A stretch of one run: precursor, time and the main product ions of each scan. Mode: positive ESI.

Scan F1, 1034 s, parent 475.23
329.122 6
347.143 10
357.228 3
363.136 3
376.327 3
400.379 3
411.145 6
412.188 3
413.234 4
415.165 8
421.205 4
428.979 17
430.236 3
431.207 4
433.311 3
438.244 4
439.160 22
440.426 3
447.175 5
456.214 22
457.187 100
458.105 7

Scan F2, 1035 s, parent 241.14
120.987 13
134.996 13
149.155 3
163.093 9
164.996 2
181.049 20
182.984 3
185.061 2
195.079 4
197.197 3
199.086 10
205.098 42
213.147 6
223.043 100
223.989 3
241.143 22

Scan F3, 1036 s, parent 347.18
174.087 4
220.073 3
249.167 4
255.305 2
264.119 6
265.146 7
267.132 16
272.936 4
275.058 3
283.255 4
285.204 4
287.211 6
289.247 4
293.161 3
301.199 16
303.165 8
311.071 14
315.197 4
317.184 3
319.155 7
329.098 100
329.888 2

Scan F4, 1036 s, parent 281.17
147.165 3
154.052 3
177.051 2
195.027 3
209.080 3
210.991 3
217.067 3
219.195 2
221.037 8
222.069 2
223.083 2
235.121 17
236.022 2
237.225 6
239.108 4
245.031 11
249.023 2
253.183 5
263.052 100
264.038 5

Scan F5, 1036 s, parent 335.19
206.968 6
215.191 7
220.997 3
227.194 3
233.163 3
245.137 3
247.233 3
253.078 3
257.256 3
270.257 6
271.144 9
273.034 4
275.107 11
277.091 14
281.212 4
289.091 12
291.133 5
299.124 25
307.082 3
316.304 2
317.117 100
318.043 6

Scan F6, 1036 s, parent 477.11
309.246 3
313.140 3
319.145 3
323.007 3
331.227 4
337.113 3
349.115 6
350.249 4
389.152 3
395.192 4
413.073 11
414.061 3
423.310 3
430.237 4
431.046 14
432.182 6
440.381 6
441.247 21
445.036 4
458.155 48
459.047 100
459.886 8

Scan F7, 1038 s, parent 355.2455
228.158 5
237.233 2
255.167 3
257.167 3
267.104 4
274.105 3
275.330 2
291.275 2
293.198 4
295.169 6
301.103 5
309.104 20
310.169 7
311.104 9
312.218 3
313.250 3
319.134 12
319.968 3
327.122 3
336.188 5
337.098 100
337.989 15

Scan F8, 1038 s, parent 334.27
234.174 5
252.176 4
269.144 5
270.163 38
272.094 2
280.208 4
288.189 3
289.199 3
290.206 3
298.122 46
316.148 100
317.098 6

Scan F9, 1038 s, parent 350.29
205.236 4
208.172 3
232.093 3
250.182 3
262.178 4
265.116 3
268.247 4
276.112 3
286.125 8
287.162 3
290.096 6
297.107 3
300.180 3
304.233 7
305.236 25
306.105 4
314.236 13
315.082 12
318.248 5
332.133 100
333.079 62
335.851 3

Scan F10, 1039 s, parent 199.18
73.985 7
81.061 9
83.045 11
83.991 8
94.982 11
97.020 9
97.980 9
100.851 6
107.995 8
128.943 9
136.986 7
139.066 11
143.025 15
152.979 18
157.025 33
157.907 10
163.133 7
163.995 7
171.136 27
180.978 100
182.009 12
184.103 7

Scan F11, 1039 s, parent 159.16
56.893 4
96.870 3
101.978 100
103.035 54
115.960 6
117.076 5

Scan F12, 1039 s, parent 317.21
122.992 2
148.994 9
161.055 2
175.049 14
189.066 6
201.225 3
211.158 8
215.115 7
229.246 4
232.951 3
243.269 8
253.133 16
255.273 4
257.185 5
261.198 6
271.120 100
273.168 4
275.202 3
281.071 7
289.229 4
299.154 62
300.054 3

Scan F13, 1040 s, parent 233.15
108.954 27
133.111 5
137.095 5
145.091 7
147.184 5
149.034 5
159.058 12
161.116 5
163.100 6
171.053 4
173.095 17
175.038 13
177.033 8
187.061 29
189.105 7
190.155 6
191.007 39
197.145 8
201.222 4
204.975 22
215.065 100
216.133 7

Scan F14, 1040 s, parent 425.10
249.167 13
277.045 14
346.181 7
361.106 8
362.057 6
363.097 14
365.179 7
378.099 17
379.221 60
380.211 21
381.217 24
382.209 10
383.253 9
388.248 9
389.128 22
392.254 34
393.200 11
397.103 100
398.089 40
406.147 40
407.069 99
408.148 8

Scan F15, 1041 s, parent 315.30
158.060 100
185.179 2
187.026 8
191.223 2
201.120 2
209.170 2
217.151 3
223.120 4
237.208 3
241.030 8
251.134 5
255.137 4
257.164 3
269.099 17
270.093 4
271.083 5
273.132 4
279.091 7
286.744 2
287.328 6
297.149 65
298.129 4

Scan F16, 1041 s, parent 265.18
177.155 3
187.148 4
190.967 6
192.954 2
201.121 3
203.231 4
207.114 2
209.193 5
219.182 13
220.063 3
221.096 6
223.128 3
223.996 2
229.022 11
233.220 5
237.053 7
247.045 100

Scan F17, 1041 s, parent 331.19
159.056 3
203.003 3
205.223 3
217.155 3
227.126 3
231.030 5
233.012 10
253.039 3
257.103 6
267.144 12
269.011 4
271.196 7
272.996 3
275.248 3
285.129 21
286.124 3
287.117 8
289.074 5
295.185 18
303.271 4
313.113 100
331.192 8

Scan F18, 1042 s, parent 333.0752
205.160 2
227.156 3
245.149 3
253.209 3
255.260 3
259.093 3
269.102 23
271.193 7
273.087 6
279.157 2
287.035 18
289.150 5
291.186 3
297.130 29
305.106 13
314.353 7
315.123 100

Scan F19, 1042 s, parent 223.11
135.036 3
139.037 3
149.074 3
151.008 5
163.000 100
165.086 5
172.051 12
177.069 30
181.142 4
187.050 4
190.987 2
193.219 3
195.065 4
205.051 82

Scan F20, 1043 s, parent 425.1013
363.156 10
364.091 11
365.350 8
379.222 17
380.154 50
381.141 24
382.138 17
389.236 9
390.135 8
391.085 9
397.141 30
398.040 100
399.147 22
407.160 47
408.153 51
409.133 20

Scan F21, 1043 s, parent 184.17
56.002 3
69.949 7
85.986 4
100.001 4
109.969 5
111.932 100
123.965 5
127.958 17
142.003 7
166.073 23

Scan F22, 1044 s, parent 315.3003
123.103 2
158.060 97
159.096 100
167.108 2
190.137 2
228.180 4
243.204 3
244.190 3
256.188 4
270.276 16
271.170 11
273.302 2
279.988 5
288.167 12
295.811 2
298.101 55
298.984 23

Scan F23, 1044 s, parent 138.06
68.965 3
81.036 10
81.943 7
94.085 22
95.921 100
96.986 41
99.894 10
110.054 98
111.052 4
119.920 42

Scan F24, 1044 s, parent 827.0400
333.117 6
355.241 8
387.240 6
520.263 5
621.185 13
645.258 6
660.875 7
697.528 8
698.171 6
699.475 6
701.402 7
732.138 5
753.918 10
757.094 10
762.440 12
772.624 5
773.191 8
791.140 15
792.272 5
799.409 5
808.098 42
809.100 100

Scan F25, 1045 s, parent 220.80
133.013 6
136.892 6
146.975 11
149.104 8
151.096 10
153.030 8
159.030 9
160.138 6
161.013 24
162.085 6
163.023 9
164.958 19
175.134 20
177.052 8
178.111 14
179.009 23
192.114 10
193.090 44
202.027 34
203.099 100
204.010 17
206.159 6

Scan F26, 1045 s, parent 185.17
55.923 2
69.964 8
71.064 2
87.038 2
99.930 3
100.908 2
110.022 3
111.002 5
111.977 49
112.983 100
124.093 2
124.942 5
127.980 10
129.014 20
143.093 5
155.001 3
157.112 5
167.179 30
169.928 3

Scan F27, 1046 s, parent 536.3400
201.044 2
273.121 17
401.143 4
409.306 4
454.185 2
455.276 3
473.189 100
491.117 3
492.046 2
493.520 3
495.185 2
500.211 6
501.123 12
518.009 29
519.046 32

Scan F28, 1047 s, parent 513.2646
201.202 5
205.025 11
241.100 36
242.070 5
295.132 100
296.257 10
385.198 5
386.170 11
431.286 4
441.146 21
449.152 2
451.144 4
453.074 4
454.071 3
459.229 3
467.269 10
469.271 5
477.085 8
481.485 3
494.148 6
495.063 47
496.105 5

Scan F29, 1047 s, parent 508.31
445.199 3
462.119 4
463.030 4
464.163 3
472.272 6
473.170 100
490.065 27
490.992 31

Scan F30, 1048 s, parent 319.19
163.159 3
166.919 3
203.065 6
223.181 3
227.249 3
231.115 4
241.064 5
245.033 10
255.105 6
257.118 2
259.157 12
265.103 3
273.186 21
275.226 5
277.127 4
283.171 14
291.048 10
301.103 100
302.070 3

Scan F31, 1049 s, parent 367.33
184.087 55
197.095 2
221.093 3
223.237 3
260.983 3
287.010 3
289.099 3
295.282 2
303.063 4
305.038 4
307.192 4
313.240 3
321.104 9
322.166 4
323.107 5
325.090 6
331.126 14
331.901 5
337.141 2
338.980 3
349.080 100
350.066 21

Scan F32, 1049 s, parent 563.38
330.739 6
416.965 7
433.334 4
435.357 6
445.398 4
447.268 7
471.063 5
475.549 4
483.306 6
495.112 4
501.053 13
503.476 4
505.196 7
507.265 6
509.086 9
516.976 15
518.133 4
519.158 12
527.146 33
528.106 12
545.006 100
545.986 27

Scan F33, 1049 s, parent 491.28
327.201 4
362.914 4
391.259 3
411.059 5
415.384 3
427.106 7
428.075 3
430.944 5
436.983 4
443.025 3
445.259 15
446.145 5
447.229 8
448.208 5
455.138 23
455.671 3
456.289 6
459.711 4
461.227 3
473.093 100
473.964 10
474.494 4

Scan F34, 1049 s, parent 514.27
241.025 25
242.227 14
295.175 77
296.129 47
315.249 6
387.156 21
441.229 12
442.207 16
450.975 10
452.347 5
453.227 7
468.206 8
468.985 12
470.151 8
472.978 6
477.831 11
478.360 16
479.031 10
493.204 6
495.449 14
496.171 100
497.178 58

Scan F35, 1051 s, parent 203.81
109.118 5
119.061 6
121.116 10
125.930 45
133.022 10
135.038 4
138.075 9
143.028 5
144.963 8
147.085 19
148.900 7
157.138 19
159.161 11
160.048 5
161.162 38
162.090 17
168.037 22
171.000 4
175.210 39
176.130 13
185.031 66
185.937 100

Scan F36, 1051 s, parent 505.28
358.963 6
377.157 8
377.845 3
407.164 3
409.060 3
421.259 4
423.125 4
433.191 4
441.152 4
442.071 4
445.144 4
447.187 5
459.094 13
460.190 5
461.300 8
463.324 3
469.035 31
470.287 3
473.104 9
477.284 7
487.073 100
487.930 10

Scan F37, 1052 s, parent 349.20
203.223 2
221.058 3
222.025 4
232.989 3
251.217 2
265.202 2
267.052 10
271.096 3
273.078 2
275.061 4
285.255 3
287.227 2
289.249 6
291.110 4
303.124 13
305.223 3
313.068 18
317.102 3
321.277 2
330.395 2
331.126 100
332.051 6

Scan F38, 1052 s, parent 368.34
184.211 16
199.925 4
205.119 4
225.117 6
255.081 6
270.262 6
283.247 11
296.148 4
305.177 9
307.287 5
308.257 6
310.171 6
315.119 4
322.170 8
323.200 25
324.249 6
331.965 15
333.110 27
340.261 8
350.081 88
351.102 100
359.346 5

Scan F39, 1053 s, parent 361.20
227.228 2
233.277 6
234.089 3
243.070 3
261.141 4
271.092 3
289.002 3
297.270 5
299.271 5
301.138 5
303.129 2
307.154 5
315.186 14
316.201 2
317.128 10
319.191 3
325.075 19
333.125 5
334.039 3
342.242 12
343.087 100
343.988 7

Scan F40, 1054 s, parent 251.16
123.006 3
136.955 2
159.080 4
163.119 3
164.985 2
171.155 2
175.121 3
177.045 4
179.109 4
187.092 5
189.143 7
191.068 10
193.163 4
194.991 4
201.051 4
205.062 18
207.113 3
208.978 3
215.093 18
223.034 4
233.111 100
234.044 2

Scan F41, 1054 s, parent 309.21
179.015 4
197.134 2
221.114 3
223.246 2
233.178 2
235.174 3
237.167 2
247.018 3
249.123 8
250.165 4
251.088 3
253.280 3
255.217 3
263.091 17
264.239 2
267.102 4
273.130 14
277.161 6
290.216 3
291.106 100
292.066 7
309.207 8

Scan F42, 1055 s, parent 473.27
183.061 9
201.004 23
255.116 27
269.197 4
273.134 18
327.132 6
345.179 9
346.247 10
385.140 5
401.150 49
409.142 10
411.247 9
427.214 19
428.146 6
429.231 4
436.222 4
437.120 19
437.980 4
454.205 19
455.123 100
455.897 4
456.408 4

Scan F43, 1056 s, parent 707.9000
314.176 5
319.073 6
329.283 5
546.507 9
583.159 9
590.317 10
591.120 5
606.824 7
617.410 10
641.255 7
645.405 5
646.247 9
655.072 5
658.926 6
663.408 5
664.348 13
671.096 32
672.243 10
677.146 9
689.169 100
690.131 43
690.989 7

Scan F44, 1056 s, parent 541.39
233.091 6
291.037 4
349.088 3
375.385 3
395.026 4
407.128 5
413.120 4
425.027 2
427.174 3
477.189 4
478.270 6
483.176 5
484.961 3
487.404 5
494.884 3
495.506 7
496.382 3
497.277 13
504.834 10
506.252 7
523.021 100
524.061 14

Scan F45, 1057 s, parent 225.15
81.020 7
108.988 3
123.024 2
135.032 3
137.132 9
147.085 6
149.025 3
151.016 3
155.039 3
164.991 20
166.062 3
167.118 4
169.105 4
179.100 84
181.042 7
182.990 5
183.982 4
189.131 4
195.128 3
196.993 10
207.099 100
208.104 41

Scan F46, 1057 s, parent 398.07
139.062 7
252.045 5
253.046 5
269.180 4
275.200 3
296.929 3
310.052 3
320.215 3
334.197 3
335.062 9
337.294 3
352.103 13
353.184 13
354.108 4
355.093 3
361.152 6
362.222 6
362.922 7
370.277 5
379.166 36
380.038 100
381.104 18

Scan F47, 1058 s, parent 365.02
107.070 5
124.947 27
194.992 5
202.059 7
219.023 4
220.077 13
237.086 7
248.197 6
265.059 5
301.109 9
304.031 4
304.934 5
306.928 24
319.111 19
321.238 5
322.925 9
328.193 5
329.151 23
337.169 4
346.161 19
347.019 100
348.193 6

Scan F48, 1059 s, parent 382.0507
295.072 3
319.154 6
335.186 3
336.154 5
337.060 6
345.283 3
346.342 2
347.156 4
363.200 14
364.162 25
364.919 100

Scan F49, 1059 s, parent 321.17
217.047 2
229.040 2
231.034 3
237.142 2
243.012 2
247.037 4
248.978 2
257.048 3
259.121 3
261.130 9
267.247 3
275.178 12
277.118 3
285.264 13
293.047 3
303.127 100
304.098 4

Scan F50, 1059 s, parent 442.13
314.161 6
361.212 11
378.135 14
379.097 44
380.265 6
383.090 6
387.295 6
395.179 13
395.773 11
396.773 98
397.278 22
398.131 7
399.119 11
405.037 15
406.133 14
407.153 18
410.284 8
413.398 9
414.285 8
423.107 71
424.185 100
425.125 20

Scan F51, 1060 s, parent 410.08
191.033 5
211.166 4
283.222 4
287.056 6
303.092 6
305.329 4
311.354 4
346.396 6
347.170 18
349.168 12
363.251 12
364.119 18
365.000 100
366.252 8
373.013 10
374.225 9
375.055 24
378.089 5
382.156 7
391.240 58
392.181 97
393.223 42

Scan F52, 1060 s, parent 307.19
176.998 3
191.227 2
203.177 3
215.186 4
216.973 3
229.128 3
231.061 2
233.120 6
243.129 5
245.215 4
247.165 6
249.183 6
251.139 2
260.989 36
262.985 3
264.248 3
265.163 3
271.154 17
279.001 6
288.159 3
289.121 100
290.041 4

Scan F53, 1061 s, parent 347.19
214.150 2
217.066 2
220.039 7
259.087 4
261.190 3
262.917 3
271.241 2
283.283 3
285.307 5
287.148 6
289.106 3
301.191 14
303.092 3
304.925 2
311.110 18
315.070 3
319.085 4
329.100 100
330.173 4

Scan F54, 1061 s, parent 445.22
217.149 3
238.139 3
275.114 3
281.956 3
300.126 4
317.106 9
318.248 3
357.153 7
363.134 4
380.984 8
383.263 6
385.095 4
387.184 5
399.253 15
400.117 5
401.221 10
409.119 16
415.237 4
417.041 5
426.229 7
427.126 100
428.081 9

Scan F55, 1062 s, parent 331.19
203.058 4
233.198 4
241.183 3
243.133 4
245.088 2
249.244 3
259.183 2
267.204 7
269.147 3
271.092 6
277.176 4
282.246 4
285.151 14
287.185 7
289.098 4
295.066 13
303.103 6
313.114 100
314.052 4
331.194 11

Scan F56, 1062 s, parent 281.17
123.062 2
179.006 2
183.123 2
193.098 3
199.196 2
203.122 3
206.973 3
211.078 2
217.214 2
221.145 13
223.011 3
225.136 2
235.116 13
236.062 3
237.236 3
239.272 3
245.131 12
249.287 4
253.149 8
263.047 100
263.838 3

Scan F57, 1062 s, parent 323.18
197.050 4
225.171 3
234.959 3
240.950 3
242.974 3
245.215 3
247.164 3
261.291 3
263.190 10
265.208 3
275.028 3
277.117 13
278.030 3
279.045 7
281.151 4
287.135 17
288.208 7
290.684 3
291.184 3
295.016 6
305.150 100
306.030 28

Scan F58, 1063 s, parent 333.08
255.240 4
269.178 5
271.131 6
272.227 5
273.246 6
275.148 4
287.081 28
288.224 4
289.145 9
297.121 18
301.080 4
305.047 11
314.227 12
315.174 100

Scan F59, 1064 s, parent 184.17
56.002 2
69.946 5
85.936 5
99.972 4
101.999 2
109.992 4
112.047 100
123.995 7
128.012 20
142.012 11
142.833 3
166.045 23

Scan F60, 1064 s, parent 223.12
100.940 3
134.968 3
136.991 7
148.989 4
150.982 5
163.005 86
164.204 4
164.964 6
167.061 3
172.081 9
176.987 43
179.040 4
180.981 8
187.092 4
194.209 3
195.213 5
205.080 100
206.063 2
208.022 4

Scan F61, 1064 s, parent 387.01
177.091 3
227.223 3
240.967 4
259.002 4
260.176 5
295.120 5
315.244 4
323.093 11
325.222 9
327.104 4
340.168 4
341.123 33
342.386 6
343.142 12
350.180 5
351.046 16
355.020 6
357.179 3
358.292 3
359.023 9
368.216 35
369.145 100

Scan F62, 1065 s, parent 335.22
205.001 3
207.112 2
221.240 2
256.988 4
261.069 5
271.143 4
275.148 6
277.229 3
281.309 2
289.071 15
291.201 6
293.091 2
299.103 20
303.189 3
305.118 3
307.109 5
317.093 100
318.254 3

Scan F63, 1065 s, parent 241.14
120.976 26
134.986 33
153.146 3
163.190 12
167.017 3
177.196 7
179.079 2
181.062 28
195.029 15
197.101 3
198.908 7
205.004 48
209.126 4
213.115 7
223.017 100

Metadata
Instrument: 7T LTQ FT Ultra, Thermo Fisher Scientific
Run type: pooled QC
Method: reverse phase LC, positive ESI, FT-ICR
Data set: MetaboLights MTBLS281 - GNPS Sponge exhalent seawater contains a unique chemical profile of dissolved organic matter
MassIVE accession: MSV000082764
